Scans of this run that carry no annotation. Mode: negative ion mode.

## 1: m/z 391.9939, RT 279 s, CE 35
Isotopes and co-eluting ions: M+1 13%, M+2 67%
mass/charge	relative abundance
282.084	19
204.053	5
150.042	20
108.902	100

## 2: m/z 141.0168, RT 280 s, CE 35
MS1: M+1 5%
mass/charge	relative abundance
59.014	100

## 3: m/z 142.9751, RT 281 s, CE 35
mass/charge	relative abundance
59.014	100

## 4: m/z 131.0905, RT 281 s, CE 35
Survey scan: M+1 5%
mass/charge	relative abundance
131.090	100
109.050	18
91.876	17
69.086	16
62.934	17
52.919	15

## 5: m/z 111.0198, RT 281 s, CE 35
mass/charge	relative abundance
111.019	100
79.014	33
69.007	29
67.060	38
51.001	38

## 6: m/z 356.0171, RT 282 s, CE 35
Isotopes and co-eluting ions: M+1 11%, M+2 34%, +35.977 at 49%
mass/charge	relative abundance
283.087	6
282.084	64
150.042	100
135.029	6
133.015	18

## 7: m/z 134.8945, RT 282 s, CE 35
mass/charge	relative abundance
134.894	100
112.903	8
99.925	53
83.866	7
70.912	7

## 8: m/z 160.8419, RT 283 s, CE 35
mass/charge	relative abundance
160.842	100
119.104	16
86.928	17
85.029	27
59.013	35

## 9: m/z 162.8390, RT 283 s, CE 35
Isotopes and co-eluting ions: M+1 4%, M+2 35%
mass/charge	relative abundance
162.839	100
101.973	20
92.025	19

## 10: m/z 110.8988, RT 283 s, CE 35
mass/charge	relative abundance
101.399	93
89.795	90
88.959	93
84.297	92
75.515	88
66.736	100
62.221	91
60.230	89
55.335	96
51.018	95

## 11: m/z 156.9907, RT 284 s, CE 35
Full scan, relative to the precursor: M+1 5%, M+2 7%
mass/charge	relative abundance
59.014	100

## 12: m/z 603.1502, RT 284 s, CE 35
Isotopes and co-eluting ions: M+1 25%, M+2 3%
mass/charge	relative abundance
320.058	13
284.088	4
283.087	7
282.084	100
150.042	49

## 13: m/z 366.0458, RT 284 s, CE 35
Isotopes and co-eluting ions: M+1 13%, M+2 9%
mass/charge	relative abundance
282.084	65
150.042	100
133.015	16
108.020	4

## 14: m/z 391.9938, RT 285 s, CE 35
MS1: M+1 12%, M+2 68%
mass/charge	relative abundance
282.084	21
150.042	13
108.902	100

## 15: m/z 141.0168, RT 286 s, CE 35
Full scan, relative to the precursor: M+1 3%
mass/charge	relative abundance
59.014	100

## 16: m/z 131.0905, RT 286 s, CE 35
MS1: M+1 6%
mass/charge	relative abundance
131.090	100
117.932	14
53.029	12

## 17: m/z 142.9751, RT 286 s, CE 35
mass/charge	relative abundance
59.014	100

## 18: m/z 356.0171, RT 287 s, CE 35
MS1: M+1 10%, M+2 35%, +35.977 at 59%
mass/charge	relative abundance
282.084	65
150.042	100
134.894	5
133.015	17

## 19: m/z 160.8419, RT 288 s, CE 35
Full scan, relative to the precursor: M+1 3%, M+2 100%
mass/charge	relative abundance
160.842	100
137.859	8
124.024	8
108.078	9
105.054	8
87.008	15
71.013	10
59.013	30

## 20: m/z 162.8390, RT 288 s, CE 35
mass/charge	relative abundance
162.839	100
150.004	16
149.988	17
149.972	11
121.149	9

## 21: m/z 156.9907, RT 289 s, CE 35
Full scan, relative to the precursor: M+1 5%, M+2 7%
mass/charge	relative abundance
59.014	100

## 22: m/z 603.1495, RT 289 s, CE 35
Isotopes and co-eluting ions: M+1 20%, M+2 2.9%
mass/charge	relative abundance
320.057	18
284.088	4
283.087	9
282.084	100
150.042	39

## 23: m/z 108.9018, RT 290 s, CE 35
mass/charge	relative abundance
106.363	92
97.904	100
88.894	93
88.416	94
77.983	95
58.634	94

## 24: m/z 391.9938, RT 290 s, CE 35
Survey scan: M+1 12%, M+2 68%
mass/charge	relative abundance
282.084	20
150.042	13
108.902	100

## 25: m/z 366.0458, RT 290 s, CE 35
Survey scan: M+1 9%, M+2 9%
mass/charge	relative abundance
282.084	66
150.042	100
133.015	15

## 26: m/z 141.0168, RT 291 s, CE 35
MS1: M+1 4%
mass/charge	relative abundance
59.014	100

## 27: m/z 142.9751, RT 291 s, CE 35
mass/charge	relative abundance
59.014	100

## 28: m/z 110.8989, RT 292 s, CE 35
mass/charge	relative abundance
103.649	92
54.082	100

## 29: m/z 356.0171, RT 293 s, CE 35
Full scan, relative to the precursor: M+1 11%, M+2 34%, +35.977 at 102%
mass/charge	relative abundance
283.088	4
282.084	65
150.042	100
134.894	7
133.015	19

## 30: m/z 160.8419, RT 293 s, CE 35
mass/charge	relative abundance
160.842	100
131.961	8
87.008	13
85.029	11
76.009	7
71.013	11
68.949	10
59.013	19
50.992	9

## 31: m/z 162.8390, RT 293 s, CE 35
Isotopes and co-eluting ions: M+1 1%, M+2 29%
mass/charge	relative abundance
162.839	100
141.465	7
109.646	7
74.033	8
58.760	6
57.160	7

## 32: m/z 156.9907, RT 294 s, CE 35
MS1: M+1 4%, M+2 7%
mass/charge	relative abundance
59.014	100

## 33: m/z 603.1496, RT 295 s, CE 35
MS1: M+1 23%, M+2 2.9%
mass/charge	relative abundance
320.057	19
284.089	5
283.087	8
282.084	100
150.042	42

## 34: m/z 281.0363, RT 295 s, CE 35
mass/charge	relative abundance
150.042	100
133.015	36
108.020	10
107.036	4

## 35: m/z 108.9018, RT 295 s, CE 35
mass/charge	relative abundance
96.479	85
94.673	83
89.229	100
87.242	96
75.605	98
62.434	100
60.304	93
54.076	85

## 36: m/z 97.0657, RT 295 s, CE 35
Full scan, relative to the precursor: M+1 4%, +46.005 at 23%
mass/charge	relative abundance
95.334	28
82.185	28
78.011	27
66.800	29
61.597	34
60.993	100
52.679	29
52.053	30

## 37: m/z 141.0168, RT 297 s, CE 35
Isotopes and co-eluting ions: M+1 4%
mass/charge	relative abundance
59.014	100

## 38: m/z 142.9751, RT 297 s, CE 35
mass/charge	relative abundance
59.014	100

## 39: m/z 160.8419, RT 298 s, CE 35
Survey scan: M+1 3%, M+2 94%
mass/charge	relative abundance
160.842	100
150.984	5
113.979	5
87.008	7
74.987	5
71.878	5
71.014	6
59.013	7

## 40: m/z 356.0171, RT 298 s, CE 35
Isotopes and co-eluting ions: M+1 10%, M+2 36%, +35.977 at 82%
mass/charge	relative abundance
282.084	65
150.042	100
134.894	10
133.015	16

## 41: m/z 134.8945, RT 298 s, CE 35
mass/charge	relative abundance
134.894	100
107.049	2
99.925	25
92.025	7
59.013	4

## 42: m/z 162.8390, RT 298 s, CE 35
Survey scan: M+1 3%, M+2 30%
mass/charge	relative abundance
162.839	100
159.890	6
147.055	7
105.941	6

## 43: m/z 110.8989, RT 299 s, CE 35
mass/charge	relative abundance
85.092	93
62.957	90
62.950	100

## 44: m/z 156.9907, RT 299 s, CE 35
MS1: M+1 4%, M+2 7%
mass/charge	relative abundance
59.014	100

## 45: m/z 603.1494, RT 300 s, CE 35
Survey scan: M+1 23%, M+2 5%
mass/charge	relative abundance
320.058	15
283.088	7
282.084	100
150.042	48

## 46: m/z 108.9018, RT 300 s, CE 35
mass/charge	relative abundance
69.913	81
68.066	77
53.953	100
53.082	81

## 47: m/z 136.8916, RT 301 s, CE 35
mass/charge	relative abundance
136.891	100
99.925	37
93.034	22
50.992	15

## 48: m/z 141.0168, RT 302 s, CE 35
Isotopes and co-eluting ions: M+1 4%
mass/charge	relative abundance
59.014	100

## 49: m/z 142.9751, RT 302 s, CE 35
mass/charge	relative abundance
59.014	100

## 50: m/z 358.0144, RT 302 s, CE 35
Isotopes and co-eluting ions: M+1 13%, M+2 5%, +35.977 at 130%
mass/charge	relative abundance
300.149	7
282.084	69
150.042	100
136.891	9
133.015	17
108.902	8
87.969	8
68.952	8
55.048	8

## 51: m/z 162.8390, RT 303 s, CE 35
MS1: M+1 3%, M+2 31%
mass/charge	relative abundance
162.839	100
142.212	11
122.638	11
109.622	12
81.742	12
61.820	9
61.385	10
56.951	11
51.231	14

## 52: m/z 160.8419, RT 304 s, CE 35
mass/charge	relative abundance
160.842	100
92.989	12
71.013	14
59.013	19

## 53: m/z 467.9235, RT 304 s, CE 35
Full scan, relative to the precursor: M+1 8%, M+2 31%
mass/charge	relative abundance
450.963	10
356.016	11
282.084	100
184.831	14
156.077	8
150.041	40
110.899	82
108.901	46
106.860	8
92.928	11

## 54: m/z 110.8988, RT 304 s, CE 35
mass/charge	relative abundance
104.639	99
98.350	88
94.943	83
82.229	100
69.315	83
57.202	84
51.626	75

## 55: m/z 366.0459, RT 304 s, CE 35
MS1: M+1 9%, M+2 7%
mass/charge	relative abundance
330.847	8
282.084	64
243.122	8
150.042	100
133.015	14
110.898	10
65.981	7
61.078	6
60.897	7

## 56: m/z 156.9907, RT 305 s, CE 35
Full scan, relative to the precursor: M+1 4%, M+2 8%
mass/charge	relative abundance
59.014	100

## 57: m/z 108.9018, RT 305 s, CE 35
mass/charge	relative abundance
95.422	86
93.672	100
86.245	91
83.854	76
71.765	99
71.732	89
71.468	91
69.114	77
65.967	85

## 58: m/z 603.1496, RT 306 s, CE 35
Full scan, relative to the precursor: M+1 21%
mass/charge	relative abundance
510.144	7
480.309	7
353.430	7
320.057	11
301.922	8
282.084	100
228.836	7
206.797	8
150.042	62
94.925	13

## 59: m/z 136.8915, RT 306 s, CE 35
mass/charge	relative abundance
136.891	100
99.925	33
93.045	10
80.962	9
78.089	7
63.003	9

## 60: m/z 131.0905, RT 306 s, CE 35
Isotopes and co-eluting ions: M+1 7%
mass/charge	relative abundance
131.090	100
100.124	27
91.072	27
51.904	24
51.007	22

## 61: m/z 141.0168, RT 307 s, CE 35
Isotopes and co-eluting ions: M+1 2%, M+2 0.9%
mass/charge	relative abundance
59.014	100

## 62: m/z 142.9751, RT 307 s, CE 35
mass/charge	relative abundance
59.014	100

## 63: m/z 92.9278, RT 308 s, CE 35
mass/charge	relative abundance
65.998	51
65.014	100
57.095	44
53.499	45
50.383	53

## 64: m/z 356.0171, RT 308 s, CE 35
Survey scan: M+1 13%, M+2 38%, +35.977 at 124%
mass/charge	relative abundance
282.084	77
204.815	17
187.885	15
164.980	17
150.041	100
134.894	52
133.015	17
114.878	17
108.901	27
96.923	21

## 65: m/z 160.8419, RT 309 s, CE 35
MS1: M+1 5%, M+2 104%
mass/charge	relative abundance
160.842	100
146.028	8
71.013	9
59.013	12

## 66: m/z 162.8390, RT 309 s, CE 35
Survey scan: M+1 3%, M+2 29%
mass/charge	relative abundance
162.839	100
158.051	11
123.023	10
61.988	21

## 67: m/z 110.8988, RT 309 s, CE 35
mass/charge	relative abundance
76.240	96
74.411	92
74.361	86
73.900	81
72.271	100
69.260	88

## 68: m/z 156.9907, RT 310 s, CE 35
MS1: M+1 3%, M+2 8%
mass/charge	relative abundance
59.014	100

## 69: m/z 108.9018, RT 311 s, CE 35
mass/charge	relative abundance
105.284	88
105.113	92
104.208	80
82.165	89
68.733	100
65.998	88
65.956	92
57.311	93

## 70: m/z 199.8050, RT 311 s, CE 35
mass/charge	relative abundance
199.805	33
164.836	93
162.838	100
66.005	10
61.988	16
59.896	11
53.083	12

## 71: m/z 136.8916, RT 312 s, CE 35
mass/charge	relative abundance
136.891	100
115.133	29
99.925	52
93.034	40
68.935	29
61.988	39
60.964	30

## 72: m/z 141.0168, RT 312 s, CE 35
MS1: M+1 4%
mass/charge	relative abundance
59.014	100

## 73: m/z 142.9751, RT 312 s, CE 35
mass/charge	relative abundance
59.013	100

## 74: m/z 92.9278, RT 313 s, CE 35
mass/charge	relative abundance
69.966	55
65.998	54
65.014	100
59.013	48

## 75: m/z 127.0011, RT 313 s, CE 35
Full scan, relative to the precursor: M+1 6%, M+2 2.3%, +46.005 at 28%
mass/charge	relative abundance
114.736	7
104.367	8
83.067	7
75.854	6
70.110	6
69.607	6
62.015	6
59.014	100

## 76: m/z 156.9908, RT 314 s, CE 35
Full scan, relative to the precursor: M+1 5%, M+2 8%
mass/charge	relative abundance
59.014	100

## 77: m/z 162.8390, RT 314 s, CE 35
mass/charge	relative abundance
162.839	100
133.798	7
121.091	7
110.118	6
95.140	7
92.490	6
91.331	7
83.730	6
79.277	7
65.165	8

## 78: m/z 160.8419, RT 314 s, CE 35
mass/charge	relative abundance
160.842	100
132.592	4
131.146	5
69.756	4
67.350	5
59.013	10
58.526	4
57.599	5
57.257	4
51.243	4

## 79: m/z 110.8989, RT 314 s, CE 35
mass/charge	relative abundance
104.553	84
75.559	90
66.034	100
65.131	99
64.196	87
57.684	82

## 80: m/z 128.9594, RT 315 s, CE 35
mass/charge	relative abundance
104.358	93
78.614	84
76.024	88
53.568	90
51.027	100
50.719	85

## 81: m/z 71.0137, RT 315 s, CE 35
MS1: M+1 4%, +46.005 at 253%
mass/charge	relative abundance
71.013	100
65.848	70

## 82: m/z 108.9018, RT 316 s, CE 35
mass/charge	relative abundance
95.424	91
77.864	95
72.290	93
55.124	100

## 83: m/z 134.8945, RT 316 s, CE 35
mass/charge	relative abundance
134.894	100
125.833	12
107.036	15
99.925	39
62.988	12
59.013	18

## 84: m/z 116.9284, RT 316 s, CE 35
mass/charge	relative abundance
116.928	13
99.925	16
99.008	7
73.029	100
59.014	12

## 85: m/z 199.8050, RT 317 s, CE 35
mass/charge	relative abundance
199.805	38
164.836	100
162.839	99
93.193	13
82.649	13
80.720	13
77.148	13
59.885	12
53.244	13
52.164	14

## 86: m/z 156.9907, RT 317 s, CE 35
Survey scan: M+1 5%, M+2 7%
mass/charge	relative abundance
59.014	100

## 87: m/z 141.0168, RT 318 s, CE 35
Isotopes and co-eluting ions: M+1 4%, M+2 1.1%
mass/charge	relative abundance
59.014	100

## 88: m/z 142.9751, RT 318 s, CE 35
mass/charge	relative abundance
59.014	100

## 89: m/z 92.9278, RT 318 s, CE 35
mass/charge	relative abundance
76.247	44
67.270	57
65.014	100
59.013	98
51.094	58
51.001	44

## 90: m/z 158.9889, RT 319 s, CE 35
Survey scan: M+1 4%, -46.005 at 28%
mass/charge	relative abundance
61.018	5
59.014	100

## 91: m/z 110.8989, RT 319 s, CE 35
mass/charge	relative abundance
94.108	82
77.006	100
75.088	83

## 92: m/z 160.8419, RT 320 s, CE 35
mass/charge	relative abundance
160.842	100
110.104	14
98.118	13
85.029	15
71.013	16
59.013	19

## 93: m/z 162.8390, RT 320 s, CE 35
mass/charge	relative abundance
162.839	100
129.010	13
116.071	13
91.029	15
62.946	14

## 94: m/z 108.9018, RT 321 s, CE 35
mass/charge	relative abundance
88.983	100
84.020	97
73.101	92
58.006	85

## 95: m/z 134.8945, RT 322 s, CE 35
mass/charge	relative abundance
134.894	100
126.896	19
99.925	30
92.025	30
59.013	31

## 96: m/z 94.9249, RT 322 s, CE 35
mass/charge	relative abundance
83.154	100
69.433	80
52.578	78

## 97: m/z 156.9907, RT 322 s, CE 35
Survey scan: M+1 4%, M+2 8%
mass/charge	relative abundance
59.014	100

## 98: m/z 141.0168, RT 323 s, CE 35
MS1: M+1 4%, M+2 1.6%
mass/charge	relative abundance
59.014	100

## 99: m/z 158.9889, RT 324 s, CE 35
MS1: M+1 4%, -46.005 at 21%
mass/charge	relative abundance
61.018	6
59.014	100

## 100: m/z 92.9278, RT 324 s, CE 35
mass/charge	relative abundance
79.335	49
79.283	47
65.014	100
54.389	49
52.861	51

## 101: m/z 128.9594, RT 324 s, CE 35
mass/charge	relative abundance
124.965	70
122.043	82
97.995	68
84.896	73
75.047	65
58.981	63
57.034	100

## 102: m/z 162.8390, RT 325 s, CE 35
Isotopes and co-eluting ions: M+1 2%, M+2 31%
mass/charge	relative abundance
162.839	100
142.179	15
79.066	15
72.986	16
61.077	14

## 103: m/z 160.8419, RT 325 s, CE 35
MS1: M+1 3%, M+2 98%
mass/charge	relative abundance
160.842	100
71.013	22
59.013	21
53.006	12

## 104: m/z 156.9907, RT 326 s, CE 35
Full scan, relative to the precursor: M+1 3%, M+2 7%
mass/charge	relative abundance
59.014	100

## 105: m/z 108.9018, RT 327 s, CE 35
mass/charge	relative abundance
100.789	100
75.469	86
62.554	86
60.319	83
60.090	91
55.690	87

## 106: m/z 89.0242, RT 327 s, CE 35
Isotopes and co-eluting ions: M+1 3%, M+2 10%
mass/charge	relative abundance
89.024	100
76.877	26
72.273	29
72.231	25
71.582	30
52.585	26

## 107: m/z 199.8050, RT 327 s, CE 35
mass/charge	relative abundance
199.804	48
189.902	26
187.207	27
175.135	26
165.992	26
164.836	100
162.838	96
116.071	77
73.948	26
52.906	26

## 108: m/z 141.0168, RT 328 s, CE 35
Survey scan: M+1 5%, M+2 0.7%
mass/charge	relative abundance
59.014	100

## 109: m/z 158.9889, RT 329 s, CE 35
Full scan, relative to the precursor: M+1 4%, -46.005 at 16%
mass/charge	relative abundance
61.018	6
59.014	100

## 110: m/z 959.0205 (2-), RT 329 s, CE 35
mass/charge	relative abundance
959.014	21
604.266	6
603.263	18
460.207	6
442.194	17
158.925	15
157.917	12
128.035	6
96.969	6
78.959	100

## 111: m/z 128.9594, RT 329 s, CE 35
mass/charge	relative abundance
122.450	94
87.578	93
85.029	93
80.377	96
72.356	90
71.044	85
70.773	100
51.982	88

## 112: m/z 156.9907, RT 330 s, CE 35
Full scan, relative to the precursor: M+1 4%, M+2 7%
mass/charge	relative abundance
59.014	100

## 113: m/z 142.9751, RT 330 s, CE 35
mass/charge	relative abundance
59.014	100

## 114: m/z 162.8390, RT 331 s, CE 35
mass/charge	relative abundance
162.839	100
116.071	93
72.950	63
65.914	74
52.038	61

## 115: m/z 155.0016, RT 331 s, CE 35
mass/charge	relative abundance
59.014	100

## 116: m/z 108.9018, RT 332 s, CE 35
mass/charge	relative abundance
96.930	97
88.974	96
85.560	100
80.033	99
58.332	94

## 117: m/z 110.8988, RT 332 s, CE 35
mass/charge	relative abundance
102.159	100
64.322	86
61.579	80
60.544	96
57.744	92

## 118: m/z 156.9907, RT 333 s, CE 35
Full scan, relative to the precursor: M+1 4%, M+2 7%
mass/charge	relative abundance
59.014	100

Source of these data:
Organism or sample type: Vibrio cholerae
Instrument: Thermo Fusion Orbitrap
Strain: N16961 background
Material: bacterial cells
Method: hilic neg
Study: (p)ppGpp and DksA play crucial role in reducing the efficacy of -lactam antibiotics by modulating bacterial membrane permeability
